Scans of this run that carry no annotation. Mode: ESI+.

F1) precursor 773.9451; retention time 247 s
above 50% of base peak: m/z 480.276
15-50%: m/z 462.264, 481.279, 498.288, 516.299
4-15%: m/z 463.268, 482.276, 499.291, 517.301
below 4%: m/z 126.024, 337.250, 338.259, 355.263, 464.272

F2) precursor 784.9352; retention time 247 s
above 50% of base peak: m/z 480.276, 538.279
15-50%: m/z 462.265, 481.280, 498.287, 516.296, 539.283
4-15%: m/z 463.265, 482.279, 499.288, 517.301, 520.269, 540.280
below 4%: m/z 355.260, 464.261, 483.287, 502.256, 503.263, 538.211

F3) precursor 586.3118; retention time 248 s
above 50% of base peak: m/z 185.166
15-50%: m/z 145.100, 147.115, 213.159
4-15%: m/z 86.102, 120.083, 121.089, 173.093, 186.169, 187.144, 199.185, 215.139, 337.250, 347.226, 480.268
below 4%: m/z 129.106, 136.080, 148.125, 229.119, 348.230, 462.253, 532.218

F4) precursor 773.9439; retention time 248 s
above 50% of base peak: m/z 480.276
15-50%: m/z 462.266, 481.279, 498.287
4-15%: m/z 463.270, 482.277, 499.288, 516.297, 517.301
below 4%: m/z 126.026, 337.250, 355.260, 464.267, 483.283

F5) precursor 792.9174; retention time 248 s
above 50% of base peak: m/z 480.276
15-50%: m/z 462.265, 481.281, 538.278
4-15%: m/z 337.248, 463.271, 482.277, 498.284, 499.282, 516.295, 517.300, 539.282
below 4%: m/z 126.022, 161.137, 208.060, 355.259, 356.264, 462.204, 464.268, 502.250, 520.261, 540.287

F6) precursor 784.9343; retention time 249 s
above 50% of base peak: m/z 480.276, 538.279
15-50%: m/z 462.267, 481.279, 539.281
4-15%: m/z 126.024, 464.263, 482.278, 498.289, 499.285, 502.262, 516.297, 520.270, 540.282
below 4%: m/z 355.257, 463.270, 483.272, 517.302

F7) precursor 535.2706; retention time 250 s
above 50% of base peak: m/z 148.006, 462.266, 480.275, 502.257
15-50%: m/z 126.024, 337.251, 355.260, 463.265, 481.278, 484.247, 518.222, 520.269
4-15%: m/z 159.117, 208.064, 319.240, 338.255, 356.267, 373.269, 482.272, 498.285, 500.217, 519.223

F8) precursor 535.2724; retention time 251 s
above 50% of base peak: m/z 126.025, 148.006, 462.265, 480.275, 502.257
15-50%: m/z 337.251, 355.260, 463.268, 481.280, 484.240, 518.222, 520.267
4-15%: m/z 161.134, 319.239, 338.253, 356.264, 413.266, 464.266, 482.276, 498.284, 500.219, 519.224

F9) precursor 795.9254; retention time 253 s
above 50% of base peak: m/z 480.275, 538.281
15-50%: m/z 462.265, 481.282, 482.275, 539.283
4-15%: m/z 126.026, 337.255, 355.262, 463.273, 483.275, 498.286, 499.290, 536.252, 540.286
below 4%: m/z 464.263, 500.206, 502.255, 514.277, 516.298, 520.262, 521.263

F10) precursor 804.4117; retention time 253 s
above 50% of base peak: m/z 480.273
15-50%: m/z 462.268, 481.283, 498.286, 538.285
4-15%: m/z 126.024, 229.156, 338.254, 355.260, 463.263, 480.203, 482.277, 499.298, 514.261, 516.294, 520.277, 534.194, 539.284, 560.261, 796.915, 804.417
below 4%: m/z 550.289

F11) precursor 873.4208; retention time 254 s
above 50% of base peak: m/z 480.276, 501.175, 572.220, 643.252
15-50%: m/z 86.100, 126.025, 256.167, 388.100, 462.269, 473.185, 481.277, 502.188, 538.280, 573.219, 644.258, 756.342
4-15%: m/z 370.083, 389.092, 482.269, 483.170, 498.277, 500.217

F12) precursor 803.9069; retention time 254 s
above 50% of base peak: m/z 480.276
15-50%: m/z 462.267, 463.266, 481.282, 498.284, 538.277
4-15%: m/z 126.026, 215.143, 337.247, 482.274, 496.275, 497.273, 499.289, 500.219, 502.260, 516.295, 536.269, 539.290, 540.279, 560.265, 578.258, 579.270

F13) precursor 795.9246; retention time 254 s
above 50% of base peak: m/z 480.276, 538.277
15-50%: m/z 462.265, 481.278, 498.287, 539.281
4-15%: m/z 126.027, 463.268, 464.271, 482.276, 499.292, 516.295, 520.267, 536.275, 540.277
below 4%: m/z 337.245, 355.261, 356.265, 496.271, 500.215, 514.276, 538.216

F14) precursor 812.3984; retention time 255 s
above 50% of base peak: m/z 480.275, 538.277
15-50%: m/z 126.027, 462.267, 481.283, 498.277, 539.281
4-15%: m/z 173.095, 185.163, 187.107, 213.163, 219.129, 243.130, 496.270, 499.294, 521.258, 536.266, 538.212, 554.257, 700.358, 766.857, 804.885

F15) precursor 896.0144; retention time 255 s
above 50% of base peak: m/z 637.871, 638.376
15-50%: m/z 227.176, 326.244, 425.315, 480.276, 481.275, 538.282, 638.867, 687.364
4-15%: m/z 199.187, 327.250, 426.317, 462.267, 478.261, 516.299, 539.288, 588.384, 589.381, 639.379, 639.891, 850.430

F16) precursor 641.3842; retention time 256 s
above 50% of base peak: m/z 199.181, 227.176
15-50%: m/z 199.145, 228.180, 326.242
4-15%: m/z 86.101, 136.078, 159.093, 171.150, 175.119, 200.185, 213.163, 229.154, 244.164, 256.144, 263.140, 284.138, 296.160, 314.169, 327.242, 404.223, 590.302

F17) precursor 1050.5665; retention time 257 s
above 50% of base peak: m/z 480.277, 538.280
15-50%: m/z 481.278, 498.283, 516.298, 536.265, 539.282, 1031.590
4-15%: m/z 462.269, 482.275, 496.273, 499.278, 514.283, 517.299, 520.273, 532.285, 533.324, 537.263, 540.277, 1032.596, 1033.606
below 4%: m/z 534.310

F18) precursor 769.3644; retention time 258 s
above 50% of base peak: m/z 462.263, 480.272, 593.331, 767.342, 769.362
15-50%: m/z 126.026, 337.251, 343.164, 344.170, 355.257, 468.245, 478.255, 481.279, 496.268, 519.195, 520.199, 591.317, 594.334
4-15%: m/z 229.156, 466.220, 592.314, 645.282

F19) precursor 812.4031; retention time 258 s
above 50% of base peak: m/z 480.275, 538.280
15-50%: m/z 462.267, 481.282, 536.259, 539.279
4-15%: m/z 244.167, 314.143, 472.271, 482.270, 496.267, 498.289, 499.308, 509.244, 510.239, 514.282, 520.271, 526.289, 540.281, 622.317, 623.333, 758.367

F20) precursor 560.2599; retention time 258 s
above 50% of base peak: m/z 560.258
4-15%: m/z 86.101, 110.075, 129.106, 141.110, 146.061, 147.043, 159.092, 159.121, 186.134, 195.084, 200.140, 215.137, 229.100, 271.165, 337.255, 518.224, 522.239, 524.239, 536.226, 553.241, 558.248

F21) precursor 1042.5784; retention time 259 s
above 50% of base peak: m/z 480.274, 538.280
15-50%: m/z 462.267, 481.279, 498.292, 514.283, 516.298, 532.296, 536.268, 539.280, 1031.593, 1032.595, 1033.585
4-15%: m/z 229.158, 317.093, 441.186, 442.204, 496.282, 537.265, 540.293, 1029.578, 1030.575

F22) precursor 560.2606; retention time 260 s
above 50% of base peak: m/z 560.262
15-50%: m/z 558.241
4-15%: m/z 86.100, 104.056, 107.092, 171.116, 173.057, 183.116, 183.150, 192.104, 200.135, 201.124, 215.137, 217.137, 227.102, 227.172, 229.155, 230.130, 524.243, 525.242, 536.229, 557.233

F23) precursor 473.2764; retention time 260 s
above 50% of base peak: m/z 215.122
15-50%: m/z 86.103, 172.083, 187.147, 216.125, 243.113
4-15%: m/z 102.042, 120.083, 129.107, 130.035, 131.027, 144.089, 145.029, 169.134, 170.105, 171.117, 176.111, 197.129, 199.185, 215.081, 229.104, 245.082

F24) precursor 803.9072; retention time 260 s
above 50% of base peak: m/z 480.279, 538.280
15-50%: m/z 229.155, 355.256, 462.265, 473.249, 481.287, 482.274, 496.270, 498.286, 536.267, 539.280, 572.310, 573.310
4-15%: m/z 337.254, 463.272, 478.261, 499.288, 502.251, 554.266, 560.269, 574.317

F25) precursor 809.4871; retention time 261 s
above 50% of base peak: m/z 200.103, 244.166, 413.213, 480.275, 526.296, 538.285
15-50%: m/z 214.116, 245.169, 257.126, 314.145, 327.200, 385.215, 438.233, 462.275, 481.277, 498.294, 509.268, 527.295, 536.273, 539.277, 554.238, 809.486

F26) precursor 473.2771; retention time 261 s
above 50% of base peak: m/z 215.121
4-15%: m/z 86.100, 110.076, 120.084, 132.015, 144.086, 159.091, 170.102, 172.078, 185.146, 187.142, 191.107, 199.180, 201.116, 216.122, 231.171, 243.116, 244.108
below 4%: m/z 129.106, 197.134, 227.178, 229.113

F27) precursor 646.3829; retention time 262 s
above 50% of base peak: m/z 215.140
15-50%: m/z 227.175, 286.174, 554.243
4-15%: m/z 216.141, 340.261, 479.222, 552.228, 555.242, 556.242, 570.232, 572.250, 644.013
below 4%: m/z 86.104, 126.024, 169.099, 195.090, 199.184, 201.124, 497.235, 539.281, 550.263

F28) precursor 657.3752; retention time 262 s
above 50% of base peak: m/z 215.140, 227.175
15-50%: m/z 199.180, 228.179, 263.136
4-15%: m/z 102.058, 116.074, 136.080, 187.112, 216.143, 229.157, 245.185, 286.177, 295.231, 298.207, 328.221, 340.259, 342.199, 462.267, 480.278, 496.263, 657.374

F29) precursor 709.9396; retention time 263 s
above 50% of base peak: m/z 214.119
15-50%: m/z 244.167, 299.204, 327.201, 328.194, 364.153, 424.256, 477.230, 480.270, 590.325
4-15%: m/z 136.075, 215.125, 229.150, 284.161, 316.185, 357.254, 486.239, 538.278, 539.257, 539.291, 546.856, 591.328

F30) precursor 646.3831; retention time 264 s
above 50% of base peak: m/z 215.138, 554.242
15-50%: m/z 132.106, 227.175, 552.226, 555.256, 568.209, 572.256, 644.009
4-15%: m/z 110.076, 120.084, 177.054, 188.122, 247.112, 263.141, 286.181, 328.206, 529.760, 557.246, 570.239, 573.256, 644.287

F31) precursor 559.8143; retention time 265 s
above 50% of base peak: m/z 147.078, 199.180, 227.175, 248.123, 284.138, 326.242, 558.245
15-50%: m/z 130.055, 228.178, 230.111, 249.129, 256.140, 263.135, 285.141, 327.241, 367.174, 385.183, 425.309, 513.243, 531.252, 532.259
4-15%: m/z 231.097

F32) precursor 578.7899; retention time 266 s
above 50% of base peak: m/z 538.246, 556.257
15-50%: m/z 199.182, 539.256, 557.264
4-15%: m/z 86.101, 130.070, 156.079, 173.123, 187.111, 207.060, 215.139, 227.182, 402.194, 462.261, 524.244, 536.240, 540.250, 542.246, 558.263, 576.273, 578.790

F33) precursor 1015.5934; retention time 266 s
above 50% of base peak: m/z 464.282, 480.275
15-50%: m/z 462.267, 465.287, 481.281, 482.292, 496.276, 498.285
4-15%: m/z 126.025, 177.055, 463.270, 466.283, 478.266, 483.300, 497.268, 499.285, 500.298, 514.280, 516.293, 536.266, 538.279, 1012.484

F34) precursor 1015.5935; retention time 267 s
above 50% of base peak: m/z 464.278, 480.276
15-50%: m/z 462.262, 465.283, 481.280, 482.295, 496.269, 498.284
4-15%: m/z 201.129, 217.116, 460.247, 463.268, 466.298, 478.266, 483.302, 497.272, 499.291, 500.292, 516.295, 517.304, 538.282, 629.324

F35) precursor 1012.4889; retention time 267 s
above 50% of base peak: m/z 464.282, 480.278
15-50%: m/z 462.263, 478.260, 481.281, 482.289, 496.269, 498.284
4-15%: m/z 126.027, 173.130, 460.255, 463.261, 465.284, 479.255, 497.277, 499.282, 500.291, 514.279, 520.273, 629.327, 792.396, 1012.482

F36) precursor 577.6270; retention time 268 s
above 50% of base peak: m/z 556.256
15-50%: m/z 538.260, 554.242, 557.256, 558.259, 574.262
4-15%: m/z 110.076, 129.102, 155.083, 159.078, 211.135, 337.252, 387.200, 520.235, 524.249, 536.233, 537.248, 539.253, 540.260, 553.732, 555.246, 575.260

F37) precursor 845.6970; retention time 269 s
above 50% of base peak: m/z 462.266
15-50%: m/z 337.251, 463.266, 478.261, 480.275
4-15%: m/z 171.115, 226.120, 286.135, 408.235, 460.246, 464.273, 470.250, 481.280, 498.292, 516.293, 520.259, 535.207, 538.272, 554.242, 560.249, 617.286, 808.007

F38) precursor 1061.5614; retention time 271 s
above 50% of base peak: m/z 498.287, 516.296
15-50%: m/z 462.263, 480.277, 499.290, 517.299, 533.316, 538.273, 1031.586, 1032.598, 1053.579, 1054.587
4-15%: m/z 463.275, 464.260, 481.293, 500.283, 518.305, 534.320, 536.247, 539.282, 1055.592, 1061.551

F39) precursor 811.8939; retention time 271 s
above 50% of base peak: m/z 462.265, 480.279, 498.286
15-50%: m/z 463.268, 499.283, 516.292, 533.327, 538.285
4-15%: m/z 464.274, 481.282, 520.265, 537.276, 538.222, 539.287, 541.279, 554.246, 740.352, 793.893, 802.911, 803.401, 803.872, 811.897

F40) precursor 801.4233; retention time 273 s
above 50% of base peak: m/z 462.266, 480.276, 498.285
15-50%: m/z 463.270, 481.279, 499.293, 516.298, 538.282
4-15%: m/z 337.247, 464.268, 465.285, 482.270, 483.284, 500.274, 517.296, 533.322, 539.283, 540.297, 554.244
below 4%: m/z 338.245, 516.171, 555.250

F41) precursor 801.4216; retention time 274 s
above 50% of base peak: m/z 462.265, 480.277, 498.287
15-50%: m/z 463.267, 516.302, 538.276
4-15%: m/z 337.250, 464.274, 481.276, 482.270, 499.286, 500.299, 517.305, 533.327, 539.290, 554.240, 560.267
below 4%: m/z 227.171, 229.150, 519.297, 520.275, 540.266

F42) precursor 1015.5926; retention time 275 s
above 50% of base peak: m/z 462.264, 480.277, 498.286
15-50%: m/z 463.270, 464.268, 481.279, 499.289, 516.295
4-15%: m/z 337.250, 482.283, 483.291, 500.289, 517.300, 538.276, 1015.605
below 4%: m/z 229.155, 399.220, 496.266, 518.303, 520.266, 540.280, 554.260

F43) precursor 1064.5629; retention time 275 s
above 50% of base peak: m/z 462.265, 498.285, 516.296
15-50%: m/z 463.267, 480.275, 481.275, 499.277, 517.301, 533.324, 538.276, 539.280, 1031.594, 1032.599, 1051.526, 1053.566, 1054.579, 1063.043
4-15%: m/z 464.275, 500.278, 518.292, 1033.571, 1062.556

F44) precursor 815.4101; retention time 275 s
above 50% of base peak: m/z 462.264, 480.277, 498.284, 538.278, 539.284
15-50%: m/z 337.250, 442.258, 463.264, 464.270, 481.271, 499.293, 500.204, 516.296, 517.302, 540.284, 804.407
4-15%: m/z 263.135, 520.276, 554.238, 576.278, 803.888, 806.892

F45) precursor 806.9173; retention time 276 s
above 50% of base peak: m/z 462.266, 480.276, 498.289, 538.277
15-50%: m/z 463.267, 481.280, 499.291, 516.296, 539.287
4-15%: m/z 337.251, 413.264, 464.267, 482.273, 485.282, 500.283, 517.310, 520.268, 521.275, 533.324, 540.285, 556.257, 560.257

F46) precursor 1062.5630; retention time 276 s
above 50% of base peak: m/z 462.263, 480.277, 498.284, 516.299, 538.278, 1031.592
15-50%: m/z 463.272, 481.284, 499.292, 517.293, 533.327, 534.322, 539.286, 1032.589, 1033.590, 1051.527, 1053.562, 1054.587, 1055.573
4-15%: m/z 482.287, 516.250, 540.277

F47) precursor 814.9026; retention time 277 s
above 50% of base peak: m/z 462.264, 538.278
15-50%: m/z 463.267, 480.280, 481.278, 498.282, 516.299, 520.263, 539.282
4-15%: m/z 337.254, 442.267, 464.259, 482.277, 499.283, 517.302, 540.289, 541.274, 554.248, 555.256, 758.352, 794.383, 812.388

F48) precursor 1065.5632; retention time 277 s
above 50% of base peak: m/z 462.265, 498.289, 516.304, 1051.531
15-50%: m/z 463.268, 480.275, 481.279, 499.290, 500.286, 517.305, 533.318, 538.277, 539.274, 1031.610, 1032.598, 1052.530, 1053.568, 1054.561, 1055.594
4-15%: m/z 518.286, 534.321, 1033.506

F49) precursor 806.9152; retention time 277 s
above 50% of base peak: m/z 462.267, 480.277, 498.284, 538.278
15-50%: m/z 463.268, 481.280, 500.287, 516.297, 539.280
4-15%: m/z 229.148, 337.250, 338.254, 464.263, 482.278, 499.297, 517.292, 520.260, 521.276, 533.319, 540.281, 554.244, 560.270

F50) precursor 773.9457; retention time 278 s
above 50% of base peak: m/z 462.265, 480.278, 498.287
15-50%: m/z 463.268, 481.277, 499.289, 516.297
4-15%: m/z 337.250, 464.270, 482.275, 500.289, 517.301, 538.277
below 4%: m/z 326.230, 465.271, 476.197, 483.290, 501.289, 518.293, 539.282, 556.241, 560.265

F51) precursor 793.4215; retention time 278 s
above 50% of base peak: m/z 462.265, 538.279
15-50%: m/z 463.267, 480.274, 481.279, 498.285, 499.297, 516.299, 539.283
4-15%: m/z 337.252, 338.250, 464.268, 482.291, 500.300, 517.296, 520.270, 533.326, 540.290, 560.264
below 4%: m/z 518.307, 534.327, 554.247

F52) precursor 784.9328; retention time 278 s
above 50% of base peak: m/z 462.267, 538.277
15-50%: m/z 463.264, 480.276, 498.287, 516.294, 539.285
4-15%: m/z 413.258, 464.272, 481.278, 499.293, 517.291, 518.288, 520.264, 540.279, 554.245
below 4%: m/z 337.257, 465.278, 482.268, 500.298, 521.262, 561.263

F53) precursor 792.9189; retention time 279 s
above 50% of base peak: m/z 462.263, 480.277, 538.277
15-50%: m/z 337.255, 463.266, 481.279, 498.287, 499.290, 516.301
4-15%: m/z 338.249, 464.269, 500.285, 502.254, 517.297, 520.273, 533.332, 539.284, 540.280, 554.249, 560.264
below 4%: m/z 227.172, 538.202

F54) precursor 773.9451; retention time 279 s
above 50% of base peak: m/z 462.266, 480.274, 498.287
15-50%: m/z 463.267, 481.281, 499.289, 516.295, 538.282
4-15%: m/z 337.251, 464.275, 482.279, 500.294, 501.293, 517.303, 518.300, 539.288
below 4%: m/z 187.111, 345.157, 363.167, 476.186, 520.275, 554.243

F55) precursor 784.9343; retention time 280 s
above 50% of base peak: m/z 462.265, 538.280
15-50%: m/z 463.265, 480.276, 498.288, 516.301, 539.284
4-15%: m/z 337.247, 464.278, 481.278, 499.288, 517.298, 520.273, 540.284, 554.236
below 4%: m/z 244.097, 482.283, 500.300, 502.261, 518.310, 522.275, 533.315

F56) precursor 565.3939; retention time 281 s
above 50% of base peak: m/z 565.392
15-50%: m/z 554.242
4-15%: m/z 120.086, 175.122, 201.124, 516.189, 555.241
below 4%: m/z 143.120, 147.115, 158.093, 159.095, 185.166, 229.119, 337.250, 338.247, 342.195, 518.193, 524.231, 526.230, 536.239, 562.273, 563.238

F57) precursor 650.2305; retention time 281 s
above 50% of base peak: m/z 554.246
15-50%: m/z 555.250
4-15%: m/z 462.264, 556.243, 572.252
below 4%: m/z 207.065, 319.240, 335.095, 337.244, 421.188, 554.158, 557.248, 573.266

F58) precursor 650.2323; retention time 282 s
above 50% of base peak: m/z 554.244
15-50%: m/z 555.247
4-15%: m/z 556.243, 572.254
below 4%: m/z 120.084, 229.160, 337.247, 367.120, 462.258, 536.236, 558.234

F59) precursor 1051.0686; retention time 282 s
above 50% of base peak: m/z 538.280
15-50%: m/z 462.265, 480.281, 498.288, 516.299, 517.302, 533.324, 539.280, 1031.589, 1032.598
4-15%: m/z 463.269, 464.271, 481.282, 499.288, 534.326, 536.271, 540.281, 540.311, 1033.503, 1033.592, 1034.588, 1049.514

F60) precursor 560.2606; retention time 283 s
above 50% of base peak: m/z 560.261
4-15%: m/z 120.084, 337.252, 506.229, 516.180, 524.242, 536.233, 554.247, 555.250, 557.241, 558.239
below 4%: m/z 110.077, 183.080, 235.115, 242.008, 319.237, 504.214, 517.192, 522.228, 525.253, 534.197, 556.261

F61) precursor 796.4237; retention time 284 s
above 50% of base peak: m/z 462.268, 480.278, 538.281
15-50%: m/z 463.274, 498.289, 499.289, 516.300, 539.287
4-15%: m/z 229.152, 337.253, 464.260, 464.294, 481.280, 482.286, 500.204, 500.293, 518.305, 520.279, 533.322, 540.280, 554.250, 560.268

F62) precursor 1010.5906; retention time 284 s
above 50% of base peak: m/z 462.265, 480.277
15-50%: m/z 463.276, 498.288, 516.300, 538.278
4-15%: m/z 337.252, 464.283, 491.180, 496.299, 497.279, 499.280, 502.242, 516.243, 539.290, 540.279, 554.251, 555.251, 560.264, 669.351, 782.449, 1010.578

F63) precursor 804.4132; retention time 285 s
above 50% of base peak: m/z 462.264, 480.277, 498.286, 516.297, 538.280, 539.280
15-50%: m/z 463.274, 481.278, 554.247, 560.256
4-15%: m/z 136.077, 181.083, 337.246, 362.172, 464.262, 475.255, 499.307, 517.311, 520.252, 533.324, 555.248, 556.264

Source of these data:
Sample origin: Mus musculus
Mass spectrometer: maXis 4G
Material: ileum
Extract: methanol-water (7:3)
Treatment: PLT bile acid gavage
Project: Bile acids gavage experiment
